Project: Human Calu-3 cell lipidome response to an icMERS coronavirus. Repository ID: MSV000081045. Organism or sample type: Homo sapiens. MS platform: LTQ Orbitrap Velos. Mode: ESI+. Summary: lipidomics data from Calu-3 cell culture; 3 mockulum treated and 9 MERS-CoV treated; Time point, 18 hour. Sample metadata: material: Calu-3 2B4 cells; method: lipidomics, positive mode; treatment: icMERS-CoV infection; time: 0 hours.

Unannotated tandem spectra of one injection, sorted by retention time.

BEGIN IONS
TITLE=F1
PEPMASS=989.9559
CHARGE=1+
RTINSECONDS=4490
577.6780 196
578.6398 220
603.6416 308
604.6686 413
605.6752 223
606.6024 357
661.8904 52
662.7697 114
687.6719 80
688.7884 399
689.7495 459
690.7554 999
692.9415 94
715.8743 123
716.7925 177
718.7955 47
747.6962 49
929.4467 169
930.5338 104
955.1100 74
971.9578 229
972.9730 502
END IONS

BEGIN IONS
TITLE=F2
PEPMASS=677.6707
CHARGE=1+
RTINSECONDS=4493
197.1144 94
295.2290 85
309.3750 77
324.2972 78
325.4019 105
355.3984 90
393.4821 118
427.4118 78
531.5145 73
589.6680 118
603.5914 86
617.5427 383
618.4317 158
619.5370 112
621.4628 104
633.6288 81
641.6749 110
642.7143 70
645.7390 83
659.6699 999
660.7743 865
661.6407 360
END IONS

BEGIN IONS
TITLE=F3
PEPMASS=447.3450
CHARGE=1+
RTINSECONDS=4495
85.0754 249
99.0450 203
141.0742 783
148.9598 87
289.1375 999
307.2201 371
429.4295 69
END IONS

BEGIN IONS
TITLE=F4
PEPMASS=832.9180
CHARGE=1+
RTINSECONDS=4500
184.0733 999
272.2949 50
296.3311 33
300.3262 145
328.3576 56
356.3888 55
814.9106 31
832.9199 730
END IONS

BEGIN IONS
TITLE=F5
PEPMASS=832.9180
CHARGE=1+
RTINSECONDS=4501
183.9678 999
272.3375 100
300.2715 322
328.3779 130
356.4383 201
773.5258 142
774.6459 48
814.9288 492
815.8888 292
END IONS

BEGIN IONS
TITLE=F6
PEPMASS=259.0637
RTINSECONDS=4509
123.0578 119
137.0648 88
149.0841 202
151.1566 102
156.8266 199
159.0788 209
163.1864 120
165.1178 104
171.0917 87
175.2068 134
177.2169 261
198.0554 82
199.1184 504
200.0263 121
201.1740 170
213.1667 137
215.1718 174
217.0247 689
231.2803 310
241.1417 999
242.2116 599
259.0629 131
END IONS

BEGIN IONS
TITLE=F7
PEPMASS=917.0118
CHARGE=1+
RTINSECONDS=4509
97.1015 27
111.1175 29
123.1171 22
146.9814 23
162.8803 20
167.1018 17
181.9140 15
184.0733 41
278.2279 19
376.1003 18
398.3848 18
415.7698 19
437.1094 23
460.9728 19
508.6192 22
522.3846 19
535.0585 20
575.2463 28
604.6779 26
617.5542 44
678.6790 24
917.0151 999
END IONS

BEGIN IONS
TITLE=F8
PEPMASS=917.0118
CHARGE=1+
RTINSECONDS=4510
603.6024 36
617.5238 105
832.7637 51
854.8372 33
857.0982 52
857.9167 68
859.1879 112
881.0770 37
882.0057 60
898.9661 303
899.9762 999
END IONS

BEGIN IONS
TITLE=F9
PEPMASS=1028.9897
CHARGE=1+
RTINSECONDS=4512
135.0658 189
184.0730 999
238.8286 183
256.8268 176
290.7040 180
329.9703 204
373.1595 198
385.7175 200
389.0343 223
390.0360 575
459.4745 186
505.4495 177
552.5566 178
599.6592 155
760.4429 195
902.0770 168
950.5352 212
END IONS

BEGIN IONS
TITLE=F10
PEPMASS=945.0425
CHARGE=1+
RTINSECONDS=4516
645.6836 38
782.7398 82
884.9717 34
885.8024 35
926.1795 47
926.9380 153
928.0117 999
945.0302 403
END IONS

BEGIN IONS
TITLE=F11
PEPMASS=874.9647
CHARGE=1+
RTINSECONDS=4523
183.9832 395
184.9690 36
549.7266 70
551.6103 65
552.6783 42
573.6786 44
575.6506 756
577.5809 261
601.6979 378
603.6299 368
618.7263 39
689.8542 132
733.7943 42
790.7803 39
801.5604 38
814.9028 121
815.7377 123
816.9889 85
838.9394 51
839.8937 82
856.9613 649
858.0557 999
END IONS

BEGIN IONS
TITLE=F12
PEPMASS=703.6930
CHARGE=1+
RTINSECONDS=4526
184.0281 999
197.1770 31
239.1843 30
335.4161 34
339.3045 104
364.3173 420
365.3283 456
391.4453 55
541.5659 33
605.7817 61
615.7054 54
629.5953 51
643.5955 90
644.5517 36
645.5739 37
660.5845 32
667.7523 70
685.0778 39
685.7519 537
686.6534 159
END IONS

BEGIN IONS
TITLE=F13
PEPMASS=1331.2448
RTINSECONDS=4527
271.2818 48
531.6163 45
613.8262 50
666.0023 59
666.7888 43
687.7810 59
694.7943 74
735.8633 46
749.9719 41
781.9216 45
817.8529 93
885.9074 42
954.0479 57
1022.1479 57
1054.1412 61
1158.2799 123
1190.3455 44
1232.2983 64
1272.5698 48
1312.6942 84
1313.7002 238
1314.4177 999
END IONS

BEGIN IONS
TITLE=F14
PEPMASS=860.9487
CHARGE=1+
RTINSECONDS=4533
184.0734 121
185.0771 27
186.0778 8
282.3159 23
296.3315 56
300.3264 238
301.3295 12
328.3576 21
338.3783 17
352.3939 37
356.3888 145
357.3923 10
842.9428 42
843.9443 8
860.9519 999
END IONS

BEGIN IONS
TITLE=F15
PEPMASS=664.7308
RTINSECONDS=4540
352.4327 91
551.4352 39
552.4052 145
607.4215 146
608.4644 999
646.8209 307
647.7932 196
END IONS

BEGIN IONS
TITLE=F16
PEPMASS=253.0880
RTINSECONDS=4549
59.0907 173
123.0385 48
135.1656 33
138.0831 49
139.1318 30
151.0170 87
169.0761 122
178.0752 72
193.0371 601
195.0412 441
196.2369 204
207.1566 90
211.0001 999
217.2560 113
235.1895 907
236.1676 184
END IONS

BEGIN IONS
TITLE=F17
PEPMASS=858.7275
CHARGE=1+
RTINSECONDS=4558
183.9550 999
622.8063 56
798.7572 32
840.7511 66
841.6135 36
END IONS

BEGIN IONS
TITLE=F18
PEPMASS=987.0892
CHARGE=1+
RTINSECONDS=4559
356.3949 43
576.6687 49
577.7643 60
603.6320 181
659.7451 35
685.7031 35
687.0773 79
687.7938 328
758.0173 35
783.0186 43
899.1843 53
902.6953 42
908.7468 56
924.7396 34
925.7830 66
926.8254 178
928.5142 50
945.1121 71
950.7674 42
952.0258 48
969.1688 460
970.1351 999
END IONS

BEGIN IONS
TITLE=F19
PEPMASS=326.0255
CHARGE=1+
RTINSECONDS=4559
222.9937 94
223.9782 190
224.9789 999
266.0059 307
266.9894 891
END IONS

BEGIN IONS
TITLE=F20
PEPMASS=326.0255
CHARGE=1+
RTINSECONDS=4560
100.0686 32
123.0661 33
137.0419 66
211.1434 39
227.1310 36
238.2094 50
248.2467 40
251.2371 63
265.0433 121
266.0210 999
267.0399 287
268.1877 72
269.2538 48
270.2275 56
281.2241 48
282.1842 36
283.2408 74
284.2016 78
290.2877 62
307.3633 352
308.3099 722
309.2201 204
END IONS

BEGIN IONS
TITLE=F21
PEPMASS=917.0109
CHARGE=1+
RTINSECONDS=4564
356.4330 90
589.7253 58
592.6081 51
603.6794 182
615.5580 66
617.7986 152
757.2316 49
782.7028 55
783.7767 83
829.4464 64
831.7803 93
832.7096 99
841.6888 47
856.8251 162
857.7204 159
858.7088 84
859.4126 117
880.8732 68
881.7697 113
898.9182 704
899.9634 999
908.1788 62
END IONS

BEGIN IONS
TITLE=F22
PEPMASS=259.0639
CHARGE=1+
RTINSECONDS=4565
90.0585 156
95.0297 69
97.1227 91
108.9992 74
151.1453 84
156.9948 184
159.1196 191
177.1520 168
185.0686 191
187.1460 134
198.1049 81
199.2251 571
201.2466 123
203.2252 98
213.1411 100
215.1218 289
216.2405 137
217.1361 790
223.1968 252
240.2665 226
241.1989 999
242.2138 380
END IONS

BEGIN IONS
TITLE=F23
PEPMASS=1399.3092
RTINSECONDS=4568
477.5740 54
545.5969 59
645.7814 76
711.6946 60
762.7128 55
817.9194 74
851.5140 50
857.9353 60
885.8401 54
1090.2537 98
1146.1073 70
1158.3209 68
1177.2412 62
1226.5613 98
1232.2163 85
1300.3633 86
1314.4435 62
1362.1050 51
1377.6985 62
1380.6230 100
1381.3932 187
1382.3013 999
END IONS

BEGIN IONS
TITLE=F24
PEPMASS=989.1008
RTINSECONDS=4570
577.6451 258
603.6447 506
604.7097 58
605.7249 259
631.6285 122
648.7916 75
659.7078 76
687.7690 350
689.7219 999
691.7306 71
705.6966 67
715.7576 205
849.0356 74
872.6912 78
911.7943 77
928.6909 94
929.7801 101
931.0149 74
953.8098 63
970.8892 343
972.0152 970
972.9415 73
END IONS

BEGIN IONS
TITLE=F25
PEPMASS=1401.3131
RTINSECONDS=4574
552.5177 172
673.3882 131
852.7734 194
886.9358 125
953.7394 110
1129.9729 144
1241.0699 146
1260.1127 139
1302.2848 132
1314.0483 112
1316.5625 165
1321.2305 115
1340.6484 346
1342.4760 371
1343.4437 310
1358.0001 187
1364.4332 159
1365.6331 179
1382.6989 248
1383.7419 999
1384.4448 891
1391.5801 116
END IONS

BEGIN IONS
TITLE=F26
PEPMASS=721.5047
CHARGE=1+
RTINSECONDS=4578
184.0196 83
357.4369 999
661.6309 34
702.7841 35
703.6786 69
END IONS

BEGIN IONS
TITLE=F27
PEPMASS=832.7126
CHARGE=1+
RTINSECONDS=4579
183.9685 999
355.0824 47
561.6668 35
691.6979 30
772.6890 61
773.6078 120
814.6333 115
815.6946 73
END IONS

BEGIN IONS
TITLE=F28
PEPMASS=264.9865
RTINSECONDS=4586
95.0412 37
97.0596 32
123.0396 56
125.0729 40
133.0302 31
135.1552 59
137.1787 38
149.1104 69
167.1401 42
179.2287 35
191.2050 41
193.2406 37
205.2143 102
207.1406 94
209.2092 47
222.1811 46
223.1423 79
229.2674 55
237.1725 64
246.2864 130
247.2333 999
248.1673 106
END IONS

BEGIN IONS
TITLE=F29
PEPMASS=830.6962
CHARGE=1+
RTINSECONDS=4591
183.9889 999
668.8387 40
689.7581 219
745.3754 42
756.6880 32
770.5707 86
771.5819 226
772.5590 109
773.5178 31
786.4567 33
787.7535 68
794.7742 57
812.8503 191
813.6151 81
814.4477 38
END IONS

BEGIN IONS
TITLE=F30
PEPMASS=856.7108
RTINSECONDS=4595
183.9779 999
572.5717 53
573.6296 121
574.5800 82
599.6595 96
600.6316 223
601.5920 44
628.7789 44
673.7465 41
715.6563 33
769.5203 94
771.8381 48
794.9626 34
797.0662 230
797.7786 486
798.5291 63
799.2574 52
813.7521 34
838.8677 385
839.6934 82
END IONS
